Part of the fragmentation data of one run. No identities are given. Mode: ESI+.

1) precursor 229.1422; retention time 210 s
99.0466 59
99.0587 39
99.0816 49
105.0282 37
107.0883 41
114.1271 37
124.0759 103
128.0783 81
149.0608 204
156.0682 42
170.1849 100
184.1431 46
184.1673 449
184.2099 45
193.1244 48
194.1566 45
210.1500 64
211.1167 40
211.1382 80
212.1608 999
213.1642 69
229.1414 656

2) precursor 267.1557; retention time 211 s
95.0609 33
100.0719 25
107.0879 39
150.0601 25
153.0986 28
167.0630 24
168.0650 26
168.1350 33
181.0501 29
187.0710 34
207.1448 44
209.1202 44
215.0719 26
219.1391 47
220.0495 28
222.1126 29
247.0627 25
248.1633 27
249.1589 30
250.1170 25
251.1578 28
267.1552 999

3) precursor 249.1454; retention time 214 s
109.0577 36
109.1030 40
112.1191 35
113.0938 29
122.0721 35
148.1108 29
159.0913 33
161.0491 39
176.0607 36
177.1198 33
180.1053 31
187.1139 29
188.1292 32
191.0877 40
202.1632 29
225.1041 35
227.1006 48
231.1330 31
232.1269 56
233.8973 36
235.2171 29
249.1440 999

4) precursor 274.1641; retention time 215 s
99.0778 477
103.0507 632
105.0590 445
159.1212 451
161.0923 451
165.1417 515
167.1048 451
171.0861 612
174.0774 406
187.1080 406
199.0413 490
213.1211 658
234.1911 999
239.1627 503
254.1332 477
254.1794 522
255.1600 477
255.2101 477
257.1462 664
257.1963 413
258.1211 464
272.1902 406

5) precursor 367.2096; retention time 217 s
95.0830 36
99.0479 47
155.1128 42
167.0684 90
173.1349 36
209.1171 44
215.0824 61
216.0808 74
223.1033 44
249.1069 53
289.1423 42
293.2107 52
308.1583 38
309.1586 65
330.1784 49
331.1754 64
349.2002 115
351.2049 42
365.1376 999
365.1972 414
365.2468 59
367.2069 693

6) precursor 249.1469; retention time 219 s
95.0207 54
106.0715 54
109.0645 42
112.1139 71
121.0947 51
129.1456 59
131.1014 63
160.9905 53
167.0969 48
191.0598 78
192.0968 55
203.1095 65
203.1817 56
207.0931 59
213.1467 47
218.0565 66
221.1943 53
223.1236 47
231.0593 58
231.1434 62
235.0513 62
249.1443 999

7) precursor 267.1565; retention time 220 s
95.0568 435
99.0831 488
108.0513 419
115.0937 396
123.0439 557
126.1103 396
159.0809 610
165.0591 427
165.0929 450
165.1269 503
167.0951 686
173.0780 511
180.1363 412
197.1281 450
205.0655 404
206.0832 587
207.1380 625
212.1994 488
226.1992 396
232.0968 419
248.1371 580
249.1459 999

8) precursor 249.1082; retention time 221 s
81.0313 9
84.0801 9
100.1068 8
103.1199 7
115.0585 13
135.0833 9
143.0989 8
153.0527 8
169.1208 6
172.1196 8
174.1062 7
177.1238 7
188.1241 9
189.1015 8
191.1025 7
201.1157 7
205.0898 7
213.1522 7
220.1121 8
231.1492 7
233.0342 6
249.1077 999

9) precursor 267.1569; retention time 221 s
81.0650 57
87.0176 43
93.0527 45
96.0827 48
101.0593 51
109.0634 50
139.0083 45
144.0626 45
162.0782 46
183.1076 44
185.1208 74
201.1414 48
213.1207 49
231.0892 48
231.1389 61
232.1779 45
248.1650 46
249.1216 58
250.1783 98
251.1114 56
265.1428 98
267.1558 999

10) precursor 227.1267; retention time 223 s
99.0858 959
100.0321 584
107.0866 850
109.0507 672
124.1139 633
127.0711 999
127.1090 623
135.0662 791
135.1171 781
149.0445 593
151.1054 692
153.1427 584
156.0304 633
170.0774 752
170.1208 880
171.1059 831
174.1330 791
181.1012 584
209.1196 623
209.1477 999
211.0914 663
211.1873 861

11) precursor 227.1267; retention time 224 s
93.0685 223
94.0741 219
97.0613 230
109.0644 198
119.0839 226
121.0985 223
127.0701 240
135.1219 240
149.0542 644
149.0968 195
151.1180 299
152.0893 571
152.1089 474
170.0774 265
170.1170 999
173.1255 254
181.0582 237
181.1195 435
198.1847 373
209.1557 491
210.1393 205
211.0957 519

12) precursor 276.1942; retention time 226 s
105.0699 140
116.0359 57
157.1222 67
164.1035 55
171.0928 56
172.1236 89
172.1330 114
182.1864 161
200.1969 160
201.1994 160
214.2109 95
215.2090 72
234.1853 276
256.1927 70
256.2328 94
257.2250 144
259.0869 62
260.1983 500
262.1168 63
270.1128 70
274.2366 999
276.1920 473

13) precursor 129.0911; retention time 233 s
111.0821 171
111.9648 85
129.0931 999

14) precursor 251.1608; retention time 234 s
98.1001 71
147.1234 79
165.0821 59
171.1268 93
175.1321 78
185.1258 47
188.1113 69
193.1613 45
194.1807 71
195.0113 51
204.1365 126
219.0519 52
233.1504 136
234.1031 57
234.1479 46
234.1954 61
235.0739 46
235.1201 52
240.1839 66
249.1501 52
249.2207 49
251.1632 999

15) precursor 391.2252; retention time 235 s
97.1040 71
125.0954 87
157.0892 65
171.1013 82
175.0893 67
178.0903 62
189.1122 75
203.1334 56
213.0979 77
213.1183 67
217.1407 118
227.1263 99
231.1233 128
245.1357 174
355.2052 250
371.2052 77
373.1260 79
373.1670 84
373.2215 999
374.2285 275
389.1953 260
389.2955 165

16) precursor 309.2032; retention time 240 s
95.0833 163
103.1229 138
107.0817 152
125.0946 142
143.1003 156
176.0964 153
189.1227 149
191.1434 150
205.1169 153
233.1487 174
235.1616 239
273.1725 469
275.1619 243
275.1961 360
290.2213 175
291.1466 166
291.1896 837
292.1904 398
293.2086 999
307.1370 223
307.1810 708
307.2352 256

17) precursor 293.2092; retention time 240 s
81.0730 112
83.0885 123
91.0281 140
119.0865 159
153.0943 123
162.1024 115
163.1108 140
177.1516 157
179.1379 146
189.1214 145
193.1107 145
196.0918 114
223.1147 114
273.1671 279
275.2012 999
275.2482 131
276.1879 228
276.2345 114
277.2094 572
291.1854 171
291.2108 201
293.2062 520

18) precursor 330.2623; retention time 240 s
95.0838 149
105.0347 122
109.1010 218
149.0579 759
151.1002 99
170.1159 279
172.0946 99
172.1405 101
188.0948 167
188.1288 594
189.1141 121
193.1206 99
211.1328 137
275.1559 180
293.2120 210
294.2104 104
295.2338 163
311.2709 207
312.2445 158
328.2369 150
328.2842 174
330.2584 999

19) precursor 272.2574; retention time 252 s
95.0898 59
97.1001 70
101.0629 43
103.1216 49
105.0166 47
121.0684 42
137.1346 58
141.0904 44
161.0176 43
167.1411 44
193.1257 38
199.1709 45
227.1284 44
236.1721 41
237.1889 45
249.1202 43
253.0717 40
253.1672 46
254.1809 51
256.1268 57
256.1820 43
272.2536 999

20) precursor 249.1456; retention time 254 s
104.9563 64
135.1018 113
146.0312 100
169.0810 74
176.1411 76
189.0633 42
191.0700 86
192.0948 102
207.1350 109
213.0903 123
213.1525 177
231.1206 123
231.1595 94
232.1306 107
233.1180 102
247.0823 117
249.1417 999

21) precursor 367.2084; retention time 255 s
109.0648 55
126.0914 43
151.1097 43
163.1141 50
234.1177 51
251.1230 73
253.1698 70
254.1325 66
259.1570 49
275.1278 59
331.1998 56
333.2051 56
349.1556 47
349.1820 63
349.2718 46
351.2081 44
357.1033 49
365.1327 891
365.1971 212
365.2232 196
365.2731 157
367.2076 999

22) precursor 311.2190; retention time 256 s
125.0908 151
139.1179 138
149.0525 175
173.1155 249
175.1080 131
177.1057 125
205.1208 128
207.1401 202
257.1921 220
266.2107 173
275.1913 561
276.2068 153
277.1915 130
277.2201 309
291.1882 458
292.1917 140
293.2021 999
294.1859 175
295.2143 153
309.1694 125
309.1998 408
311.2164 606

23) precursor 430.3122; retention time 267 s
102.0472 77
148.0635 261
173.1139 95
182.1899 84
189.1166 99
200.2037 72
213.0844 77
228.1378 73
234.0701 73
242.2067 143
245.1392 78
265.2534 75
269.2255 75
293.2046 95
311.2266 154
393.2286 83
410.2999 92
411.2255 74
415.2309 103
428.2584 74
428.3029 214
430.3133 999

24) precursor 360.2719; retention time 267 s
155.1086 94
163.0745 999
164.0722 86
173.1131 84
174.0866 329
175.0786 91
175.1063 90
179.0616 71
187.1212 73
189.1129 165
192.1004 114
198.1638 88
199.1893 72
227.1295 93
277.2091 99
325.2013 82
341.2230 80
342.2554 136
343.2166 117
344.1836 137
358.2408 106
358.2938 99

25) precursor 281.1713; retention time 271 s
97.0965 62
121.1060 73
125.0512 56
125.1291 68
127.1143 61
133.0711 64
133.1065 84
139.0624 56
155.1043 78
161.0609 68
182.1010 67
189.0966 74
202.1592 81
211.0711 96
237.1110 65
252.1864 67
263.1296 139
264.1697 82
265.1890 139
265.2560 78
279.1882 79
281.1693 999

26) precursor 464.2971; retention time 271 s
168.0630 407
169.0719 375
170.0793 999
171.0790 110
182.0627 52
263.1471 107
264.1583 60
267.1637 55
276.1605 73
276.2002 93
277.1782 54
277.2157 160
292.1842 79
295.2285 108
432.2704 84
446.2645 88
446.2954 134
447.2740 94
462.2449 53
462.2805 98
462.3141 116
464.2970 604

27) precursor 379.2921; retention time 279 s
86.0948 46
109.0996 25
148.0574 47
192.1445 25
192.1794 33
209.2009 79
233.1928 39
242.1836 38
264.1929 35
281.2154 30
343.2529 28
343.2745 33
346.3048 73
361.2858 53
362.2668 27
363.2067 28
363.3347 999
364.3435 56
377.1883 47
377.2226 70
377.2570 50
379.2938 684

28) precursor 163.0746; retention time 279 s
93.0665 53
105.0333 171
106.0356 55
145.0615 43
163.0721 999

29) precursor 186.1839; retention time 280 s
116.1069 101
186.1841 999

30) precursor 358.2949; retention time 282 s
76.0348 42
97.0988 30
113.0673 22
124.0407 24
163.0770 59
194.1036 24
198.2219 21
204.1062 32
222.0730 30
222.1130 275
223.1147 78
226.1781 23
240.1196 33
240.1615 49
278.2079 25
338.1960 36
341.2123 37
356.2145 37
356.2500 24
356.2796 26
356.3005 30
358.2937 999

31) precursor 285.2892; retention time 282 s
99.0866 133
100.0771 100
122.1017 100
137.0588 122
139.1154 257
157.0376 111
163.0581 117
169.1237 163
181.1527 170
183.1693 135
191.1436 109
198.1231 113
199.1496 165
247.0863 106
253.1758 117
265.2375 108
266.1826 194
266.2180 172
268.1929 100
268.2195 124
268.2637 158
285.2861 999

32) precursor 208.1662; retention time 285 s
81.0631 92
109.1122 42
119.0838 116
123.0825 79
123.1100 185
127.0617 90
133.0978 224
137.0787 111
147.1200 204
149.1006 113
149.1237 92
153.0959 81
163.1099 192
183.0318 25
189.0893 136
189.1655 104
191.1205 157
208.1636 999

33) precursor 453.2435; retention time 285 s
99.0836 43
102.0557 55
130.0503 50
148.0620 48
211.0984 53
227.1287 49
233.0419 49
233.0797 105
269.1337 59
311.1356 43
311.1858 47
313.2092 49
332.2040 44
353.2314 52
365.3434 73
435.2617 69
436.3090 44
437.2663 48
450.2597 44
451.2552 238
451.3478 67
453.2479 999

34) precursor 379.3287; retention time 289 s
103.1258 38
148.0647 54
211.0926 32
238.1784 29
261.1431 25
263.2191 28
290.2097 53
291.1650 33
292.1753 30
303.1917 27
308.2123 71
335.1799 26
335.2006 35
346.2352 26
360.2393 34
361.2034 56
361.9300 35
362.3006 25
377.1759 34
377.2315 161
377.3293 35
379.3300 999

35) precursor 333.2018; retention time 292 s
93.0515 8
105.0345 13
106.0371 11
113.0955 16
119.0847 8
121.1044 9
149.0580 79
150.0645 14
189.1132 10
191.1398 10
226.1828 8
233.1053 8
275.2052 12
279.2311 48
280.2408 10
297.2412 34
315.1903 11
317.1786 10
317.1989 8
331.1880 18
331.2774 10
333.2017 999

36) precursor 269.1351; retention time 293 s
81.0598 37
85.0630 38
95.0465 36
125.0945 64
127.0749 38
127.1107 43
153.1378 45
154.0574 37
161.1354 67
183.0426 37
189.1057 34
201.0960 42
224.2215 45
231.1063 43
233.2012 34
239.1972 34
251.1966 136
252.2176 43
253.1761 54
267.1470 126
267.1956 57
269.1342 999

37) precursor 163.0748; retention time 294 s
105.0093 99
105.0351 218
106.0383 106
163.0725 999

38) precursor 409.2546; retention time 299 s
95.0913 19
144.0876 19
148.0608 35
161.1007 18
179.1561 14
195.1068 22
239.2139 22
261.2009 21
277.2218 15
279.2445 16
293.1367 22
295.1556 24
304.1890 14
356.2327 15
389.3178 21
390.2273 15
390.3046 17
394.2977 18
407.2063 66
407.2406 103
407.3255 90
409.2550 999

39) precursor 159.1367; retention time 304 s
89.0628 706
97.0981 619
103.0795 999
117.0668 662
117.0929 717
123.1092 814
139.1145 554
141.0958 662
142.0874 727

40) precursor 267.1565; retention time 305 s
99.0862 31
112.1157 26
115.0740 34
121.0927 44
151.1100 34
153.0918 33
168.0832 29
181.0913 31
182.1180 29
191.1703 33
217.2085 34
233.1527 35
235.0923 31
249.1487 76
249.2204 27
250.1158 32
250.1746 30
251.1840 26
253.0741 35
265.2147 37
265.2691 26
267.1543 999

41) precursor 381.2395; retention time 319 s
97.0930 42
98.9847 751
123.1141 40
135.1179 77
151.1530 55
153.1238 69
164.1048 38
166.0859 38
179.1517 41
192.1358 195
195.1415 44
247.2368 77
265.2139 139
265.2530 999
266.2579 185
290.2113 102
362.2725 68
364.2390 80
365.2399 48
379.2246 109
379.2451 99
379.3364 127

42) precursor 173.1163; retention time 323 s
82.0788 627
109.0984 999
112.0482 639
119.0691 744
137.1044 639
145.0819 988
155.1052 976

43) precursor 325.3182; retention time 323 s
97.0679 94
99.0768 122
105.0356 106
123.0839 75
123.1170 72
125.0951 89
137.0981 87
139.1083 91
145.1053 85
149.0560 100
167.1123 80
173.1183 74
175.1084 96
193.1240 73
211.1352 198
291.1924 250
307.2630 381
308.2695 188
308.2960 437
309.2015 174
309.2933 76
325.3152 999

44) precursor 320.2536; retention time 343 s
95.0820 99
109.0591 125
109.1016 288
151.1072 120
153.0625 102
166.0890 108
183.1171 131
184.1279 104
186.1788 106
199.1562 132
232.2141 132
261.2301 104
267.2083 124
279.2299 164
284.2028 104
301.2149 288
303.1506 106
303.2045 134
303.2435 109
304.2284 127
318.2521 125
320.2509 999

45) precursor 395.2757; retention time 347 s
100.0755 79
101.0258 44
157.0761 38
163.1298 34
199.1563 41
211.1402 45
224.1341 36
255.2109 34
271.2196 33
279.2789 42
295.2063 37
295.2300 35
312.2122 34
320.2114 45
359.2643 36
377.2759 50
378.2717 37
379.2637 57
385.7880 32
393.2196 46
393.2636 118
395.2763 999

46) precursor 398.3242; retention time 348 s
85.0279 107
116.0717 29
177.1249 22
195.1689 19
221.1450 18
231.0608 19
237.1900 18
238.2091 21
253.2193 17
255.1922 18
277.1978 32
280.2108 16
283.1914 18
297.1847 17
339.2749 20
341.2087 25
379.3099 23
396.1447 23
396.1699 26
396.1929 20
396.2773 174
398.3251 999

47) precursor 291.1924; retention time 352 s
95.0460 60
99.0817 46
102.0582 31
109.1047 56
121.0959 31
133.1014 42
141.0890 35
143.0932 28
149.1060 34
163.1101 52
165.1280 35
169.1134 41
175.1096 32
189.1134 35
199.1233 29
217.1589 31
255.2267 34
262.2112 29
275.1861 63
275.2054 72
289.1888 76
291.1919 999

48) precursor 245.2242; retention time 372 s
91.0452 86
105.0695 100
119.0898 136
121.0980 106
123.1120 115
133.1042 91
134.1038 61
135.1215 68
137.1264 121
147.1160 226
149.1367 90
161.1061 48
161.1382 106
163.1469 80
167.0875 139
175.1011 115
175.1271 86
189.1581 129
211.0925 86
227.1224 75
228.1439 63
245.2222 999

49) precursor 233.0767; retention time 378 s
135.1210 88
140.0990 52
163.1129 30
177.1554 34
233.0770 999

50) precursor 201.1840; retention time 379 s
89.0561 115
102.0563 103
159.1083 22
173.0836 88
173.1023 76
188.0886 77
201.1801 999

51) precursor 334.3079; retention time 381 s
95.0841 132
109.1029 40
121.0968 42
125.0837 29
142.1212 40
149.0267 45
149.0609 173
159.1095 34
170.1428 34
173.1296 37
182.1558 39
184.1683 45
226.2099 49
235.1162 29
240.2354 52
252.2297 69
261.2048 33
264.1913 35
278.2428 31
281.2523 33
318.2321 48
334.3077 999

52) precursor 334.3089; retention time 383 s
97.0679 45
109.0983 58
121.1104 45
123.1125 70
138.1372 45
149.0567 122
150.0652 83
177.1367 45
180.1473 63
182.1561 44
184.1551 74
185.1741 59
198.1894 75
212.1999 111
261.2169 155
264.2437 44
268.1633 46
280.2341 47
289.2480 52
294.2476 60
332.1685 46
334.3108 999

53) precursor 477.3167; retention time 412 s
95.0842 72
109.1027 80
163.0755 124
164.0894 79
183.0938 282
183.2106 102
207.1000 173
207.1713 86
247.1313 413
248.1236 73
251.2152 76
274.1608 125
295.2213 87
317.1928 116
319.2173 89
331.1177 84
335.2157 320
336.2222 190
405.1750 79
475.2977 179
475.3313 114
477.3137 999

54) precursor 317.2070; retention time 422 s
92.0537 117
105.0339 87
148.1146 100
148.9637 86
149.0626 675
150.0273 58
150.0503 69
166.1190 89
179.1509 75
189.1301 81
199.1033 63
211.0670 67
223.0283 77
255.2253 75
256.2599 192
261.1751 61
279.1920 67
280.2028 66
281.1786 115
297.2325 74
301.2187 101
317.2068 999

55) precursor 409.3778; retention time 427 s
99.0832 150
128.1081 135
130.0500 120
145.1346 192
151.1011 78
167.0762 76
171.1095 120
172.1261 95
179.1437 121
195.1349 75
229.1914 145
242.1867 139
277.2166 175
295.2197 107
308.2181 122
310.2289 125
351.3451 85
353.3324 78
391.3279 211
407.2722 253
407.3594 74
409.3774 999

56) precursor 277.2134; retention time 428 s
93.0656 71
95.0843 194
99.0803 81
109.0965 60
123.0904 46
135.1202 66
137.0917 50
149.1309 60
161.0987 55
161.1242 57
163.1460 71
173.1274 94
175.1433 87
179.1342 46
183.1112 47
221.1437 47
224.1714 47
235.1638 46
250.2455 43
259.1905 63
261.2147 141
277.2129 999

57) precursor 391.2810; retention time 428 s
97.0672 44
98.0698 28
100.1122 48
120.0829 27
125.0986 36
189.1139 36
195.1224 75
196.1084 29
196.1261 28
257.1852 39
261.1943 28
267.1359 29
275.1962 69
275.2299 29
293.2104 36
303.1693 30
307.2401 27
375.2988 33
389.2208 29
389.2618 68
389.3084 36
391.2809 999

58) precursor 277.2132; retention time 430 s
93.0684 88
96.0556 66
110.0937 89
124.1222 65
129.0678 65
137.0984 86
137.1345 119
139.0935 67
151.1113 76
161.1304 76
163.1536 134
165.1219 66
166.0725 87
166.0927 68
176.1109 75
185.1360 108
189.1653 103
219.2108 70
235.1600 81
243.2015 67
261.2149 112
277.2123 999

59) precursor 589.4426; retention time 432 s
107.0872 83
151.1083 105
179.1060 73
189.1076 146
259.2069 137
275.1982 104
277.2149 999
278.2191 193
279.1978 65
279.2296 80
293.2068 81
295.1843 98
295.2241 732
296.2308 135
304.2543 83
313.2295 80
317.1728 81
411.3573 597
489.3550 80
571.4182 73
573.4591 83
587.3645 74

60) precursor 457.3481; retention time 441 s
101.0583 25
101.0694 23
109.0750 32
140.1149 23
148.0555 22
153.1030 26
163.1406 23
173.1018 32
181.1023 27
185.1247 24
196.1017 28
225.1800 26
241.1696 25
297.2537 22
345.2036 22
347.3187 24
421.3119 23
439.2888 25
439.3521 34
442.3202 23
455.3254 58
457.3475 999

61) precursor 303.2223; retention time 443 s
89.0168 277
107.0694 235
123.1195 347
135.0621 183
145.0211 328
145.0893 999
147.1145 84
175.1216 258
223.1588 174
225.1341 56
255.1454 263
265.1324 150
284.0877 155
284.2133 206
301.2135 127

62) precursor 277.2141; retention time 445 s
79.0563 674
91.0526 778
92.0562 999
94.0773 720
95.0800 871
111.0448 662
122.0988 766
135.1175 987
137.0654 616
137.1227 883
149.0997 616
151.1149 627
163.1135 755
165.1225 766
173.0999 766
179.0925 848
195.1845 848
209.1571 802
219.1587 604
223.1453 662
241.1690 790
258.1507 802

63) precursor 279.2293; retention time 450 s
95.0885 243
96.0904 51
97.0989 77
109.0822 73
111.1217 93
123.1170 59
127.1151 69
133.1011 50
148.1204 55
165.1285 59
165.1694 62
173.1295 75
195.1378 62
197.1462 52
209.1649 47
223.1739 81
245.2086 53
261.2124 65
263.2095 58
263.2364 118
277.2097 55
279.2283 999

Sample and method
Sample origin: Homo sapiens
Acquired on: maXis
Material: skin swab
Clinical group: deceased
Treatment: decomposition of donor body outdoors
Method: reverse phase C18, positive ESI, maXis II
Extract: 80% methanol
Dataset: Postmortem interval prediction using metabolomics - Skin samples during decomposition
